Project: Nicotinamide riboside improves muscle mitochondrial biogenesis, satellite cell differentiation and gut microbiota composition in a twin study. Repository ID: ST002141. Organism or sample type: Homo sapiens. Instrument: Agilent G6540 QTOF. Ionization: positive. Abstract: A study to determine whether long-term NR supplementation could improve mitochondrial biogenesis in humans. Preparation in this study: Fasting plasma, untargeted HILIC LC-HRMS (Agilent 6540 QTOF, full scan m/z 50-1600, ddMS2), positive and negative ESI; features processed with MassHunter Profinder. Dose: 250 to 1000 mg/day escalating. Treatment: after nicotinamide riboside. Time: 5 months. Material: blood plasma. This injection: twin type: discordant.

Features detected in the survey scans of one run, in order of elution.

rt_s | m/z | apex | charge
34 | 1158.589 | 1.6e3 | 1
34 | 591.317 | 1.5e3 | -
34 | 1144.569 | 1.4e3 | 1
34 | 165.112 | 1.3e3 | -
34 | 890.449 | 1.2e3 | -
34 | 170.118 | 1.0e3 | -
34 | 955.478 | 1.0e3 | 1
34 | 239.082 | 9.8e2 | -
34 | 1230.613 | 8.3e2 | -
34 | 993.493 | 5.4e2 | -
34 | 595.346 | 1.9e3 | -
34 | 162.128 | 1.7e3 | -
34 | 986.510 | 1.2e3 | -
34 | 242.176 | 1.2e3 | -
34 | 1288.647 | 1.1e3 | 1
34 | 869.439 | 9.3e2 | -
34 | 1274.633 | 8.0e2 | -
34 | 157.135 | 6.4e2 | -
34 | 585.476 | 5.1e2 | -
35 | 243.288 | 1.0e3 | -
35 | 770.383 | 6.7e2 | -
35 | 984.490 | 6.1e2 | 1
35 | 738.364 | 6.0e2 | -
35 | 914.458 | 5.7e2 | -
35 | 155.118 | 1.9e3 | -
35 | 532.298 | 1.5e3 | -
35 | 1418.712 | 9.9e2 | -
35 | 1114.556 | 8.2e2 | -
35 | 900.445 | 7.4e2 | -
35 | 283.177 | 7.3e2 | -
35 | 234.222 | 6.7e2 | -
36 | 331.127 | 9.8e2 | -
36 | 998.494 | 8.5e2 | 1
36 | 262.253 | 8.3e2 | -
36 | 137.114 | 8.2e2 | -
36 | 316.322 | 7.8e2 | -
36 | 992.497 | 7.4e2 | -
36 | 1216.598 | 6.0e2 | -
36 | 934.974 | 6.0e2 | -
36 | 1128.551 | 5.4e2 | -
37 | 855.432 | 7.8e2 | -
37 | 372.274 | 5.9e2 | -
37 | 110.059 | 2.2e3 | -
37 | 201.160 | 2.0e3 | -
37 | 430.384 | 1.5e3 | -
37 | 372.223 | 1.5e3 | -
37 | 182.155 | 9.4e2 | -
37 | 1085.536 | 7.8e2 | -
37 | 159.158 | 7.5e2 | -
37 | 436.217 | 6.7e2 | -
37 | 172.096 | 6.2e2 | -
37 | 176.144 | 6.0e2 | -
37 | 913.463 | 5.5e2 | -
37 | 1232.613 | 5.3e2 | -
38 | 154.087 | 1.3e3 | -
38 | 647.234 | 1.3e3 | -
38 | 181.132 | 1.2e3 | -
38 | 239.148 | 1.1e3 | -
38 | 143.118 | 9.7e2 | -
38 | 565.566 | 8.7e2 | -
38 | 242.221 | 8.6e2 | -
38 | 122.055 | 7.0e2 | -
38 | 243.135 | 6.8e2 | -
38 | 659.512 | 6.6e2 | -
38 | 378.327 | 6.4e2 | -
38 | 919.450 | 6.3e2 | -
39 | 244.192 | 2.1e3 | -
39 | 336.320 | 1.4e3 | -
39 | 156.102 | 1.2e3 | -
39 | 282.281 | 1.1e3 | -
39 | 128.107 | 9.8e2 | -
39 | 114.055 | 9.8e2 | -
39 | 902.698 | 9.7e2 | -
39 | 212.161 | 8.8e2 | -
39 | 1064.533 | 7.7e2 | 1
39 | 346.131 | 6.4e2 | -
39 | 139.123 | 1.8e3 | -
39 | 226.159 | 1.6e3 | -
39 | 226.217 | 1.2e3 | -
39 | 333.300 | 7.5e2 | -
39 | 223.216 | 6.7e2 | -
39 | 978.488 | 6.3e2 | -
39 | 1130.565 | 5.0e2 | -
40 | 440.374 | 5.7e2 | -
40 | 1402.677 | 5.4e2 | -
40 | 1559.160 | 1.8e3 | -
40 | 1584.184 | 1.6e3 | -
42 | 166.063 | 1.3e3 | -
42 | 1499.118 | 6.2e2 | -
42 | 178.089 | 8.0e2 | -
42 | 496.338 | 6.2e2 | -
43 | 123.055 | 2.0e3 | -
43 | 520.333 | 1.9e3 | -
43 | 384.310 | 1.7e3 | -
43 | 386.327 | 1.7e3 | -
43 | 344.228 | 1.6e3 | -
43 | 422.327 | 1.6e3 | -
43 | 133.086 | 5.8e2 | -
43 | 1535.130 | 2.0e3 | -
43 | 822.546 | 2.0e3 | -
